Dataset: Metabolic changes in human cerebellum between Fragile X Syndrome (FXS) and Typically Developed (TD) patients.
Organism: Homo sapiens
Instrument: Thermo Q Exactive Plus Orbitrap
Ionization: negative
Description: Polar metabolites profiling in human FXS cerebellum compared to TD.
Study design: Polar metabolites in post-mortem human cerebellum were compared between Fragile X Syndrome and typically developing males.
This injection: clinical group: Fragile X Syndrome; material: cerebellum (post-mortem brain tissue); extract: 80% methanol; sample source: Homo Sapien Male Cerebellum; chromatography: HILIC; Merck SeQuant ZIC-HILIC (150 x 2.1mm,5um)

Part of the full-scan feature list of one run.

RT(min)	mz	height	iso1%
4.19	227.104	2.7e4	-
4.19	241.084	2.6e4	-
4.19	229.084	2.5e4	-
4.19	226.073	2.5e4	-
4.19	269.116	2.4e4	-
4.19	116.034	2.3e4	-
4.19	232.084	2.0e4	-
4.21	160.948	3.3e4	-
4.21	172.105	2.0e4	-
4.24	75.007	1.3e5	-
4.26	213.089	7.1e4	-
4.26	116.930	4.8e4	-
4.26	108.038	2.4e4	-
4.26	111.044	2.2e4	-
4.29	317.045	3.3e4	-
4.29	132.899	2.6e4	-
4.29	272.019	2.0e4	-
4.29	189.033	1.9e4	-
4.33	84.008	1.8e5	-
4.33	258.146	1.1e5	-
4.33	717.694	3.4e4	-
4.33	218.122	3.2e4	-
4.33	110.975	2.5e4	-
4.33	201.088	2.5e4	-
4.33	200.173	2.1e4	-
4.33	170.081	2.1e4	-
4.36	160.061	3.9e4	-
4.36	718.362	3.2e4	-
4.36	99.044	2.4e4	-
4.36	124.000	2.0e4	-
4.38	709.018	7.1e4	-
4.38	221.093	4.7e4	-
4.38	132.011	3.0e4	-
4.38	97.028	2.8e4	-
4.41	143.034	2.7e4	-
4.41	116.071	2.4e4	-
4.41	214.072	2.4e4	-
4.41	95.979	2.4e4	-
4.41	250.037	2.1e4	-
4.41	146.060	2.1e4	-
4.41	213.149	2.0e4	-
4.41	190.848	1.9e4	-
4.43	708.350	5.8e4	112
4.43	718.028	3.9e4	-
4.43	195.033	3.6e4	-
4.43	174.905	2.2e4	-
4.43	116.923	2.2e4	-
4.43	214.898	2.0e4	-
4.46	134.046	1.5e5	-
4.46	233.972	2.7e4	-
4.46	240.085	2.0e4	-
4.46	138.019	2.0e4	-
4.48	105.045	1.1e5	-
4.48	112.050	5.4e4	-
4.48	96.055	3.9e4	-
4.48	183.067	3.7e4	-
4.48	196.062	3.4e4	-
4.48	174.078	3.2e4	-
4.48	116.024	2.8e4	-
4.48	200.057	2.2e4	-
4.48	204.088	2.2e4	-
4.48	183.138	1.9e4	-
4.51	717.694	2.7e4	-
4.51	116.932	2.1e4	-
4.51	172.105	2.0e4	-
4.53	206.046	6.4e4	-
4.53	188.056	4.6e4	-
4.53	210.078	3.9e4	-
4.53	146.054	3.0e4	-
4.53	135.055	3.0e4	-
4.53	151.039	2.5e4	-
4.53	718.362	2.3e4	-
4.53	186.114	2.2e4	-
4.53	152.071	2.2e4	-
4.53	203.057	2.0e4	-
4.55	150.066	1.5e5	-
4.55	100.984	1.4e5	-
4.55	281.099	1.1e5	13
4.55	108.055	4.5e4	-
4.55	191.093	4.3e4	-
4.55	164.046	4.2e4	-
4.55	212.094	3.6e4	-
4.55	158.071	3.0e4	-
4.55	211.073	2.8e4	-
4.55	203.093	2.8e4	-
4.55	110.043	2.4e4	-
4.58	90.922	1.3e5	-
4.58	185.117	4.2e4	-
4.58	204.913	2.9e4	-
4.58	213.143	2.1e4	-
4.60	172.105	2.1e4	-
4.63	211.976	7.6e4	-
4.63	152.046	4.1e4	-
4.63	135.030	3.5e4	-
4.63	127.050	3.2e4	-
4.63	133.065	2.6e4	-
4.65	102.055	3.5e4	-
4.67	120.065	9.6e4	-
4.67	139.006	2.6e4	-
4.67	116.071	2.1e4	-
4.70	118.040	1.8e5	-
4.70	100.984	1.7e5	-
4.70	146.071	1.0e5	-
4.70	144.056	9.1e4	-
4.70	202.073	8.2e4	-
4.70	160.051	6.8e4	-
4.70	228.089	6.3e4	-
4.70	200.093	6.3e4	-
4.70	161.046	6.1e4	-
4.70	82.953	5.9e4	-
4.70	133.040	4.9e4	-
4.70	133.059	4.7e4	-
4.70	119.060	4.0e4	-
4.70	239.105	3.9e4	-
4.70	243.100	3.9e4	-
4.70	151.050	3.8e4	-
4.70	230.104	3.4e4	-
4.70	229.084	3.3e4	-
4.70	110.975	3.1e4	-
4.70	242.105	3.1e4	-
4.70	226.109	3.0e4	-
4.70	224.094	2.8e4	-
4.70	223.073	2.7e4	-
4.70	97.028	2.6e4	-
4.70	84.950	2.6e4	-
4.70	227.105	2.5e4	-
4.70	266.116	2.1e4	-
4.70	141.066	2.0e4	-
4.72	186.078	1.8e5	-
4.72	136.050	1.5e5	-
4.72	130.050	1.4e5	-
4.72	122.035	1.4e5	-
4.72	187.062	9.1e4	-
4.72	213.089	8.9e4	-
4.72	172.062	8.7e4	-
4.72	149.046	8.4e4	-
4.72	216.088	7.0e4	-
4.72	93.008	6.1e4	-
4.72	201.077	5.8e4	-
4.72	146.035	5.8e4	-
4.72	166.017	5.4e4	-
4.72	214.073	4.3e4	-
4.72	176.082	2.7e4	-
4.72	327.024	2.6e4	-
4.72	122.024	2.5e4	-
4.72	151.039	2.1e4	-
4.72	232.084	2.0e4	-
4.75	181.050	1.9e5	11
4.75	108.019	8.5e4	-
4.75	168.102	2.3e4	-
4.75	169.061	2.0e4	-
4.77	159.067	1.9e5	-
4.77	150.066	1.8e5	-
4.77	121.051	1.6e5	-
4.77	82.040	1.6e5	-
4.77	133.051	1.6e5	-
4.77	124.050	1.5e5	-
4.77	175.062	1.5e5	-
4.77	162.066	1.4e5	-
4.77	147.067	1.4e5	-
4.77	107.024	1.4e5	-
4.77	189.077	1.3e5	-
4.77	173.082	1.1e5	-
4.77	138.066	1.1e5	-
4.77	95.024	1.0e5	-
4.77	125.034	1.0e5	-
4.77	190.072	1.0e5	-
4.77	177.077	9.8e4	-
4.77	81.044	9.6e4	-
4.77	99.019	9.3e4	-
4.77	110.035	9.1e4	-
4.77	86.023	8.6e4	-
4.77	97.039	8.5e4	-
4.77	114.018	8.3e4	-
4.77	134.071	8.3e4	-
4.77	165.077	6.9e4	-
4.77	225.089	6.5e4	-
4.77	119.024	5.9e4	-
4.77	150.030	5.7e4	-
4.77	108.055	5.7e4	-
4.77	135.066	5.1e4	-
4.77	123.019	5.0e4	-
4.77	166.061	5.0e4	-
4.77	164.082	4.8e4	-
4.77	139.050	4.6e4	-
4.77	241.084	4.5e4	-
4.77	135.055	4.4e4	-
4.77	94.003	4.3e4	-
4.77	110.024	4.2e4	-
4.77	140.045	4.1e4	-
4.77	237.090	4.0e4	-
4.77	115.014	3.7e4	-
4.77	135.019	3.5e4	-
4.77	98.035	3.0e4	-
4.77	94.029	2.9e4	-
4.77	252.100	2.7e4	-
4.77	115.050	2.4e4	-
4.77	267.100	2.4e4	-
4.77	226.073	2.3e4	-
4.77	269.116	2.3e4	-
